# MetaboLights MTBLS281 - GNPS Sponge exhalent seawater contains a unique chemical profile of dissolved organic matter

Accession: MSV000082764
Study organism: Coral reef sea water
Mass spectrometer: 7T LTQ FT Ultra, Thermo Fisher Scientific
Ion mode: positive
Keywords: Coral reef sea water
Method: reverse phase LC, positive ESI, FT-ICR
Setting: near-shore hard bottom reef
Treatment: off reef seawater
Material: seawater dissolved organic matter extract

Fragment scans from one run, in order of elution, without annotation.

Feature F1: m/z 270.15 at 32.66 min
82.9686	6
85.0387	7
95.9167	2
109.9167	2
111.0000	2
129.0000	3
133.9482	4
135.0853	18
144.9723	5
175.8585	6
184.0000	3
186.1667	3
190.2122	8
201.0522	36
204.2056	6
213.8683	5
215.9256	14
224.1114	25
226.0486	42
227.2381	9
227.9334	38
229.1570	39
238.1505	11
238.9512	14
241.9313	12
243.1172	48
252.1322	100
252.9627	6

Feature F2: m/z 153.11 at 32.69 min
71.0723	3
72.0529	4
81.0993	8
81.8727	2
83.0409	4
85.0280	5
94.9109	3
96.9929	10
107.0288	7
108.1044	2
109.8737	39
110.9965	43
111.9843	100
120.8741	1
122.1099	2
123.9971	8
124.9659	35
126.0885	48
135.0317	46
136.0104	41
138.1331	4

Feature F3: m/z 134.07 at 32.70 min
74.0415	5
82.1093	2
92.8858	100
93.9795	10
105.8912	6
107.0092	68
116.0280	12
119.1476	5

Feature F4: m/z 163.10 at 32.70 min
80.9950	34
82.0257	13
82.8938	8
92.8943	21
95.0246	17
96.1252	3
107.0299	39
107.9531	7
110.0063	13
117.0467	14
118.8398	25
120.0036	12
121.0904	65
122.9065	40
126.9152	5
132.8344	9
134.0623	12
135.0681	100
136.0573	96
144.9696	61
146.1126	51
148.0667	26

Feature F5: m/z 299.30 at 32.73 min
117.0829	17
135.8680	20
161.1031	56
163.1503	39
165.1292	22
189.8947	43
191.1051	16
216.1383	14
217.0735	28
219.1502	13
224.9689	14
229.2183	22
239.2830	22
240.1210	21
240.7259	40
243.1322	51
245.2583	13
252.1857	15
252.9342	31
254.9206	38
256.2481	19
257.0586	87
258.0625	60
259.2233	15
267.1000	26
271.2291	53
281.3500	100
283.2206	23

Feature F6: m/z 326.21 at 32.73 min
98.1265	3
167.0512	1
217.2068	1
218.9610	2
225.1240	1
251.2051	2
266.2746	2
269.2353	47
270.1074	100
284.0672	8
285.1331	1
289.1262	2
290.2054	1
298.2652	9
299.0510	1
307.8184	4

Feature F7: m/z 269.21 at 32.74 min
78.8760	3
80.9440	4
94.9974	3
110.0796	4
129.0604	13
131.1345	4
171.2157	8
186.2320	8
188.9137	7
196.7838	4
199.2036	3
200.9456	3
205.1287	4
208.9905	4
210.2030	9
212.0296	27
213.0745	100
223.0000	10
224.2432	7
225.9914	8
227.0875	16
228.2593	19
233.1125	5
241.1263	55
251.2867	51
253.0294	25
254.1820	13
255.2502	4

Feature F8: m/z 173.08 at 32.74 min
53.9049	5
85.1108	5
112.1213	5
116.9831	4
118.9210	20
120.1153	5
126.9215	4
130.9088	38
132.0263	24
133.1759	12
143.1506	13
145.1214	100
146.0820	32
155.0863	9
156.1346	12

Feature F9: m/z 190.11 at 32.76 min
90.9167	2
110.0350	4
115.0250	5
119.0912	8
121.8354	5
123.0801	11
132.0000	1
134.9648	14
136.0833	1
146.0560	18
147.1253	10
147.9851	43
148.9376	95
149.9723	47
161.0930	22
161.8852	64
163.0446	100
171.9548	65
173.0502	50
174.8725	4

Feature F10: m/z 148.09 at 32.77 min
80.0449	4
96.1116	2
107.0502	100
108.1190	7
119.9652	59
121.0654	74
125.1574	5
130.0875	5
130.8258	30

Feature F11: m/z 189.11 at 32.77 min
59.0407	2
90.8720	2
93.0860	4
96.0000	1
106.0419	3
117.1171	3
119.1045	16
120.9210	4
123.0357	3
123.8911	2
130.8235	5
132.9812	26
143.0723	9
146.0431	14
147.0925	67
147.9939	29
149.0391	22
161.0573	100
162.1527	22
171.0454	14
172.1167	18
174.1365	21

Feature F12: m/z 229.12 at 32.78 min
94.8689	5
102.9450	5
107.8806	2
109.0366	3
117.1418	2
123.1293	2
135.1450	4
144.0374	3
148.0696	8
155.1011	3
157.0229	9
161.0429	9
162.1142	8
170.0089	4
170.9376	14
173.1189	14
176.1117	4
185.0437	13
187.0885	65
187.9995	84
189.1254	44
201.2071	51
202.1457	37
211.0575	72
212.2134	34
214.1479	11
215.1202	4
229.1223	100

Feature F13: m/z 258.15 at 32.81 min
84.9672	12
117.0047	12
125.0929	12
146.0823	32
160.9890	16
163.2145	21
163.9725	15
175.0475	34
177.2048	41
179.9131	11
187.1750	35
195.2238	26
198.1772	13
201.1055	12
212.1229	19
214.2737	56
215.2666	31
216.2275	44
217.1302	58
228.1527	18
229.0961	40
230.0421	48
231.1390	33
240.1940	76
240.9451	100
242.0080	13
243.1871	17
255.9512	15

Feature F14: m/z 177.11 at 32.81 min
82.0368	7
82.9619	3
85.0411	3
93.9456	4
94.9956	5
95.9546	1
96.9325	6
104.9167	1
107.0905	5
109.0999	7
114.9457	4
120.9853	11
122.0371	9
123.0833	2
131.0042	14
132.8973	9
135.0935	65
135.9157	100
137.0725	51
148.0126	13
149.1617	69
149.9400	41
158.9764	42
159.9978	67
161.8331	17

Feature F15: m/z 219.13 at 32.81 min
110.0385	13
111.9639	5
118.9116	7
121.0487	10
124.0316	10
130.9985	6
136.1196	12
136.9851	9
140.0443	4
144.9734	6
149.0156	21
150.0467	7
150.9573	5
153.0720	7
158.9198	32
160.1384	11
160.9308	18
163.2095	16
175.0850	6
176.1204	40
177.0753	71
178.1702	71
179.1999	5
190.1046	5
191.1702	43
192.0944	27
201.0520	30
202.2025	100

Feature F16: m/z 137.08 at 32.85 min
67.9882	3
81.0041	4
90.9249	2
94.8959	100
95.9636	10
97.0207	4
108.9431	15
109.9584	31
119.1151	3
120.0546	14

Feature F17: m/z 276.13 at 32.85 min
108.0442	7
148.0132	14
150.0833	1
154.9044	9
159.1667	2
165.1981	7
173.0723	16
184.0000	1
187.8533	20
188.9465	6
190.8040	4
195.0658	15
201.8739	8
203.8598	19
215.0717	8
219.2183	6
229.2866	9
229.9779	20
231.2912	8
234.1627	31
234.9804	9
241.2500	2
248.1841	100
249.2611	23
250.0358	10
258.2994	48
259.2392	18

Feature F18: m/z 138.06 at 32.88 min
55.9971	2
56.9980	3
67.9658	2
68.9488	6
77.0838	3
80.0291	3
81.0162	7
92.9927	5
93.9565	19
94.9086	56
95.9494	100
97.0497	23
105.8949	2
108.9217	4
109.9960	49
110.9936	19
120.1147	6
121.1035	51

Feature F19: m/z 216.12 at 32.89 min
109.0415	21
120.1405	7
120.8851	4
122.0554	3
132.0539	3
133.8576	4
146.9521	9
148.1964	3
159.1912	3
160.0540	15
161.8635	2
163.1062	20
163.9814	7
171.1319	3
173.1123	18
174.1070	29
175.0724	100
176.0174	53
184.2131	5
184.9460	7
186.9472	3
187.9831	45
189.0978	91
190.1992	2
197.7841	42
199.0587	31
200.1028	7
201.0283	6

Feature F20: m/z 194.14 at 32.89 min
97.0144	8
108.0923	8
108.9717	8
109.9734	78
111.0814	21
112.0791	31
120.0747	13
121.9167	2
123.1593	22
124.1541	14
126.1667	2
135.1752	16
136.0514	10
137.0966	9
137.9906	23
146.9197	5
149.1427	29
151.0019	61
151.9984	50
152.9951	100
162.1054	11
162.9262	8
165.0263	10
166.1563	83
166.8221	16
176.0076	95
177.1747	94
179.0918	11

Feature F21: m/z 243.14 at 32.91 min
93.0922	12
110.9985	8
134.9424	10
136.1765	7
149.0138	45
152.1617	10
160.8607	21
161.9550	23
169.1527	13
171.0439	11
173.1757	14
180.1721	10
183.9674	8
185.1787	24
187.0268	14
188.2124	21
190.0118	15
197.2051	50
198.2226	12
198.7785	29
200.1076	37
201.0782	75
202.2317	84
203.1053	65
213.1546	55
215.0243	100
216.2077	73
226.1850	75

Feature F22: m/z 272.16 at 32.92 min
103.1216	7
147.0648	31
150.0391	13
153.0473	11
166.0311	6
170.9477	7
171.8034	12
173.9249	10
175.0434	6
176.1032	21
178.2067	19
184.1520	11
187.2307	9
188.1278	11
189.1699	25
201.0866	12
203.2038	11
205.1220	9
211.9878	9
217.2710	22
230.1192	100
231.1941	10
243.0985	20
244.1965	12
244.8737	8
254.1617	48
255.2269	23
258.1294	7

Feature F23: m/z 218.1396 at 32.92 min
109.1311	4
110.0006	6
111.0080	6
123.1348	10
124.0292	5
132.9768	10
135.1064	7
136.0354	42
137.1226	9
148.0248	4
150.0668	9
150.9504	9
151.9531	3
161.0376	8
161.9639	4
163.0522	4
164.0833	5
173.0568	5
175.0502	19
175.9993	100
177.1673	48
177.9498	19
189.2390	4
190.0775	22
191.0221	29
200.0534	11
201.0602	41
203.1079	9

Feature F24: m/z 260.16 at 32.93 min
135.9465	6
144.9798	12
149.9483	9
151.1624	16
152.1194	6
161.0325	37
161.9966	10
174.1534	10
175.1122	8
175.8663	31
190.1091	34
192.1954	7
200.2550	14
202.2165	12
204.0870	48
213.1568	23
215.2526	14
215.9527	7
217.0542	56
218.0133	66
219.0447	33
220.0546	19
232.0049	96
241.2131	7
243.1641	100
243.9458	34
245.0356	9
246.1543	8

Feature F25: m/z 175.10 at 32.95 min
81.9278	2
82.9632	1
91.0041	4
93.8785	1
103.9996	2
104.9137	7
106.9198	20
117.0303	2
118.9942	9
122.0882	3
133.0008	38
134.0169	100
135.0078	25
143.1460	2
146.9915	31
148.0681	64
156.9300	14
158.1514	29
160.1419	10

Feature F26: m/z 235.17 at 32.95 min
82.9481	1
93.1271	1
109.9532	1
119.0911	2
123.0070	1
127.9550	1
137.0906	4
147.0301	4
149.1031	3
150.9302	3
161.0155	6
174.1121	1
175.0705	6
176.0392	2
179.0938	100
189.1037	16
193.1795	5
194.0979	3
203.2605	2
204.1506	1
206.0277	3
206.8725	6
208.0813	1
209.1255	1
217.0845	21
218.2315	10
219.0289	2

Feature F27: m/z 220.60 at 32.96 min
67.0072	8
73.0457	13
85.0788	9
109.0115	15
119.0301	14
121.0639	7
135.0750	9
140.1522	8
160.0868	19
161.1567	33
164.0651	12
164.9715	8
173.9000	15
174.9775	47
176.2047	24
177.0880	42
177.9393	55
179.0612	56
180.1233	24
189.9929	19
191.1100	13
192.1912	18
193.0493	43
202.0872	33
203.0091	100
204.1497	26
205.0130	19
206.1135	21

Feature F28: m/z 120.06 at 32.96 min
53.9765	82
64.0000	5
64.9685	27
67.8973	49
77.9751	52
78.8982	100

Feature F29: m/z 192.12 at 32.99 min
59.9307	14
94.9564	2
97.9998	6
108.0454	2
109.0893	7
109.9892	100
111.1053	7
112.0620	12
117.8451	3
121.0427	5
124.0509	9
125.0647	3
126.0905	3
135.0887	3
136.0375	11
146.0321	2
148.0790	3
149.0565	15
150.0851	23
151.0152	68
152.0536	5
156.8684	3
162.9583	5
164.1339	12
164.9854	34
173.9975	13
175.0045	45
177.1205	7

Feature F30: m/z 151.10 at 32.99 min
68.0386	3
70.0954	3
79.0830	7
80.9031	5
83.0320	1
95.0311	9
96.0297	3
97.0358	8
107.0688	11
108.1143	18
109.0814	28
109.9526	68
110.9837	100
118.8856	2
122.0386	12
122.9862	62
123.9527	60
133.0975	12
134.0235	27
136.0942	5

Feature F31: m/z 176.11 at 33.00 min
81.8901	100
93.9699	5
94.9674	9
96.0542	7
106.8732	1
108.0311	15
110.1257	2
120.1158	7
122.9721	3
130.1170	2
132.1649	4
132.9488	1
134.1270	40
135.0329	49
136.0331	24
140.0402	1
148.0401	26
148.9776	44
153.1222	1
158.0087	8
158.9989	25
161.0152	26

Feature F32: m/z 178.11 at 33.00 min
93.9590	2
94.8554	3
95.9615	3
97.0335	2
98.0000	1
107.0718	4
109.1185	5
109.9238	20
111.1218	3
111.9940	11
120.1336	3
121.1449	7
122.0150	17
124.1542	5
125.1206	2
134.0000	1
135.0186	14
136.0795	53
136.9243	100
138.1588	11
142.0615	7
147.9595	2
148.9149	6
149.9772	76
151.0297	40
160.0868	24
160.8960	62
163.1039	10
